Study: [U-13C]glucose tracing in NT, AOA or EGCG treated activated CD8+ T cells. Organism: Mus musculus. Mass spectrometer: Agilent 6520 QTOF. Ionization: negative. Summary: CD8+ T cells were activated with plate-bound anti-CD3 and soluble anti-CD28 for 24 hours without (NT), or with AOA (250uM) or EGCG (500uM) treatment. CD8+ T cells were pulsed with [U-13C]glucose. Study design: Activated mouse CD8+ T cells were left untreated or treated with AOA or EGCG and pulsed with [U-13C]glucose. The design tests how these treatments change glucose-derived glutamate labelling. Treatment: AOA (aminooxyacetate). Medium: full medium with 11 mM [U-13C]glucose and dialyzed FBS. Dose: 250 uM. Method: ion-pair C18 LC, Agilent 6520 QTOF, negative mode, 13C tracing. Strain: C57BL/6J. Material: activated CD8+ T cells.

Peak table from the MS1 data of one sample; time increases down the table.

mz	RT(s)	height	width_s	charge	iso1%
523.019	231	1.2e3	1	-	-
145.002	231	2.4e3	5	-	-
291.009	231	2.4e3	5	-	-
277.002	231	2.0e3	2	-	-
245.001	231	2.0e3	3	-	-
337.010	231	1.7e3	5	-	-
193.003	231	1.6e3	10	-	-
467.012	231	1.3e3	10	-	-
421.009	231	1.3e3	7	-	-
148.040	231	3.1e3	2	-	-
481.017	231	1.6e3	2	1	44
359.002	231	1.6e3	1	-	-
237.001	231	1.5e3	2	-	-
549.015	231	1.3e3	4	-	-
409.011	231	1.3e3	10	-	-
427.020	232	1.2e3	4	-	-
255.008	232	1.2e3	6	-	-
214.879	232	1.2e3	7	-	-
234.054	232	2.2e3	2	-	-
303.005	232	1.6e3	4	-	-
448.137	232	1.9e3	10	-	-
347.013	232	1.5e3	2	-	-
265.004	232	1.4e3	6	-	-
427.013	232	1.4e3	7	-	-
501.025	232	1.2e3	5	-	-
105.019	232	3.4e3	10	-	-
232.050	232	2.4e3	11	-	-
269.004	232	1.8e3	1	-	-
381.015	232	1.6e3	3	-	-
487.021	232	1.2e3	2	1	43
239.005	232	1.2e3	2	-	-
429.010	232	1.2e3	2	1	45
149.035	233	2.5e3	10	-	-
277.006	233	1.9e3	3	-	-
331.010	233	1.8e3	3	-	-
236.057	233	1.6e3	9	-	-
295.007	233	1.4e3	4	-	-
153.002	233	1.8e3	2	-	-
357.004	233	1.4e3	3	-	-
477.018	233	1.2e3	2	-	-
191.008	233	1.2e3	3	-	-
273.011	233	2.1e3	5	-	-
309.005	233	1.8e3	2	-	-
369.007	233	1.4e3	7	-	-
623.020	233	1.2e3	4	-	-
443.015	233	1.2e3	5	-	-
137.027	233	3.8e3	24	-	-
245.986	233	1.8e3	7	-	-
431.014	233	1.8e3	9	-	-
473.010	233	1.3e3	3	-	-
235.052	234	3.5e3	12	-	-
383.016	234	1.3e3	2	-	-
185.009	234	1.3e3	4	-	-
329.004	234	1.2e3	4	-	-
146.045	234	2.9e3	15	-	-
148.049	234	2.5e3	6	-	-
335.003	234	2.0e3	7	-	-
285.125	234	1.6e3	3	-	-
433.011	234	1.4e3	4	-	-
445.015	234	1.4e3	6	-	-
347.008	234	1.3e3	2	-	-
245.986	234	1.7e3	6	-	-
345.007	234	1.4e3	6	-	-
257.003	234	1.2e3	7	-	-
234.052	234	2.4e3	13	-	-
130.997	234	1.6e3	3	-	-
401.012	234	1.6e3	5	1	39
441.015	234	1.3e3	7	-	-
281.005	234	1.2e3	3	-	-
202.998	235	2.2e3	2	-	-
218.998	235	1.3e3	2	-	-
139.004	235	1.7e3	14	-	-
391.006	235	1.2e3	7	-	-
323.007	236	1.5e3	7	-	-
130.994	236	1.4e3	3	-	-
303.002	236	1.3e3	1	-	-
355.008	236	1.4e3	2	-	-
277.011	236	1.4e3	1	-	-
119.032	236	1.2e3	3	-	-
401.009	237	1.2e3	6	-	-
381.009	237	1.3e3	4	-	-
331.009	237	1.2e3	2	-	-
267.006	237	1.2e3	5	-	-
100.932	237	1.2e3	4	-	-
235.051	238	2.1e3	3	-	-
269.000	238	1.1e3	4	-	-
334.999	239	1.4e3	4	-	-
335.005	239	1.1e3	3	-	-
209.006	239	1.1e3	2	-	-
417.004	239	1.2e3	6	-	-
259.006	239	1.1e3	1	-	-
217.991	240	1.5e3	3	-	-
243.899	240	1.2e3	11	-	-
217.995	240	1.2e3	9	-	-
252.999	240	1.2e3	4	-	-
174.041	240	3.2e3	7	-	-
276.028	241	1.2e3	9	-	-
207.010	241	1.1e3	3	-	-
301.122	242	3.8e3	2	1	19
241.899	242	1.9e3	7	-	-
278.032	242	1.3e3	7	-	-
277.025	242	2.2e3	8	-	-
275.021	242	2.9e3	10	-	-
175.029	242	1.1e3	4	-	-
353.041	242	1.1e3	3	-	-
281.024	243	1.4e3	3	-	-
220.990	244	2.3e3	5	-	-
175.025	244	1.2e3	2	-	-
982.995	247	1.9e3	3	-	-
110.976	247	1.2e3	4	-	-
171.011	247	2.9e3	1	-	-
178.025	248	3.4e3	2	-	-
226.988	248	2.6e3	2	-	-
132.029	248	2.5e3	2	-	-
355.039	248	2.3e3	2	1	20
131.026	248	2.1e3	1	-	-
275.016	248	1.6e3	4	-	-
112.012	248	1.2e3	2	-	-
244.994	248	1.2e3	6	-	-
273.010	249	1.2e3	3	-	-
277.012	249	1.5e3	3	-	-
341.007	249	1.5e3	8	-	-
127.002	249	1.2e3	6	-	-
259.002	249	1.5e3	4	-	-
291.007	249	1.4e3	11	-	-
209.004	249	1.5e3	17	-	-
273.128	249	3.1e3	5	-	-
457.236	249	2.5e3	4	1	29
182.990	249	1.8e3	12	-	-
194.991	249	1.6e3	9	-	-
319.001	250	1.1e3	9	-	-
437.011	250	1.2e3	6	-	-
323.011	250	1.2e3	7	-	-
435.250	251	2.4e3	4	1	28
100.932	251	1.5e3	10	-	-
455.009	251	1.2e3	10	-	-
285.000	251	1.2e3	7	-	-
226.990	251	2.8e3	12	-	-
175.026	251	4.4e3	3	-	-
128.017	251	4.1e3	4	-	-
269.001	251	1.3e3	6	-	-
117.018	252	4.0e3	6	-	-
154.969	252	1.6e3	2	-	-
176.046	252	1.5e3	4	-	-
373.005	252	1.3e3	17	-	-
136.991	252	1.3e3	2	-	-
273.015	252	1.2e3	8	-	-
144.993	253	2.8e3	31	-	-
276.999	253	1.2e3	4	-	-
241.008	253	1.4e3	8	-	-
296.986	253	2.2e3	22	-	-
351.017	253	1.1e3	3	-	-
482.293	255	2.3e3	2	-	-
221.076	255	1.1e3	3	-	-
122.976	255	1.3e3	7	-	-
259.005	255	1.4e3	6	-	-
555.283	257	1.2e3	5	-	-
191.054	258	3.4e3	13	-	-
119.035	258	2.3e3	17	-	-
341.003	258	1.2e3	19	-	-
528.273	258	3.9e3	5	1	33
531.283	258	1.8e3	5	1	34
272.121	258	1.4e3	6	-	-
197.807	259	2.3e3	8	-	-
287.142	259	1.6e3	8	-	-
189.034	260	2.4e3	8	-	-
280.134	260	1.4e3	8	2	40
195.810	260	1.9e3	7	-	-
274.127	261	2.8e3	6	-	-
163.060	261	1.7e3	9	-	-
259.001	261	1.3e3	15	-	-
122.975	261	1.6e3	15	-	-
181.070	261	1.5e3	7	-	-
185.013	262	1.4e3	1	-	-
296.984	263	2.1e3	2	-	-
239.760	264	1.1e3	3	-	-
259.112	264	2.0e3	3	-	-
243.755	264	1.1e3	6	-	-
140.988	264	1.6e3	4	-	-
226.991	265	3.5e3	8	-	-
241.757	265	1.8e3	4	-	-
259.109	265	2.0e3	2	2	35
114.994	265	1.8e3	2	-	-
130.992	265	1.2e3	9	-	-
287.704	265	1.9e3	5	-	-
285.706	266	2.3e3	5	-	-
333.652	266	1.5e3	4	-	-
498.289	266	1.5e3	6	1	40
465.144	266	1.9e3	6	-	-
78.918	266	1.6e3	5	-	-
294.688	267	2.8e3	3	-	-
331.654	267	3.2e3	4	-	-
329.656	267	2.7e3	4	-	-
1001.921	267	2.5e3	4	1	23
999.922	267	2.1e3	4	1	27
557.299	267	1.7e3	2	-	-
377.602	267	2.8e3	4	-	-
555.284	267	1.9e3	2	-	-
552.274	267	1.7e3	2	1	44
224.761	267	1.4e3	5	-	-
